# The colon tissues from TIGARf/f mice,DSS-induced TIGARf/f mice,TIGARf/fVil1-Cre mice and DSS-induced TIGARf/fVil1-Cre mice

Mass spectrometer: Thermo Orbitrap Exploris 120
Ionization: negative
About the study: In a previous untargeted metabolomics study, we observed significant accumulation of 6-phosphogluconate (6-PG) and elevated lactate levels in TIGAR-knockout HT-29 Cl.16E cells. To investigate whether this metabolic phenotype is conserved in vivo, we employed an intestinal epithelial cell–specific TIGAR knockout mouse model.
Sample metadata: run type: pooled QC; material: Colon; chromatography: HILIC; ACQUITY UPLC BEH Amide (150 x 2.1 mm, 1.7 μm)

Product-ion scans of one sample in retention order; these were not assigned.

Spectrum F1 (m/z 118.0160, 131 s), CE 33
76.9708|0.034;
90.0096|0.187;
100.9260|0.398;
118.0158|1.000

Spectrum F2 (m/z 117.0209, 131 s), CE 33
59.0138|0.044;
90.0101|0.045;
99.9259|1.000;
117.0207|0.555

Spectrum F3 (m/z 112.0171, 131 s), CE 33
68.9958|1.000

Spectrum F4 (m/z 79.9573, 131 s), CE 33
79.9573|1.000;
80.0015|0.155

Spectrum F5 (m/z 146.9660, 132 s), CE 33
57.0346|0.015;
59.0139|0.085;
61.9884|1.000;
66.0097|0.016;
71.0140|0.012;
75.0088|0.014;
92.0127|0.019;
99.0088|0.015;
119.0240|0.032;
129.0193|0.017;
146.9660|0.111

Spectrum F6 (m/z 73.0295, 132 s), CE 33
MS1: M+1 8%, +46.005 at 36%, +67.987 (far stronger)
54.3010|0.017;
54.7103|0.020;
61.6056|0.018;
73.0295|1.000

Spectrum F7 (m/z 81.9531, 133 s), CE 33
70.8378|0.075;
81.9531|1.000

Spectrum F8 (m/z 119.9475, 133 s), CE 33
79.9573|1.000;
89.9655|0.045;
93.0207|0.043;
119.9475|0.017

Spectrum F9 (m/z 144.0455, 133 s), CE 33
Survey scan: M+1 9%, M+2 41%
61.9883|0.591;
116.0504|0.009;
117.0205|0.007;
144.0453|1.000

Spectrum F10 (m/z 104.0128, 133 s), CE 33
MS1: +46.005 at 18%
57.6554|0.034;
61.2718|0.037;
73.0073|0.042;
85.0958|0.037;
104.0128|1.000

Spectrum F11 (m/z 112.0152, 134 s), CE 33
68.9958|1.000

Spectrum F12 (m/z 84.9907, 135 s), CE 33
57.9934|0.231;
84.9908|1.000
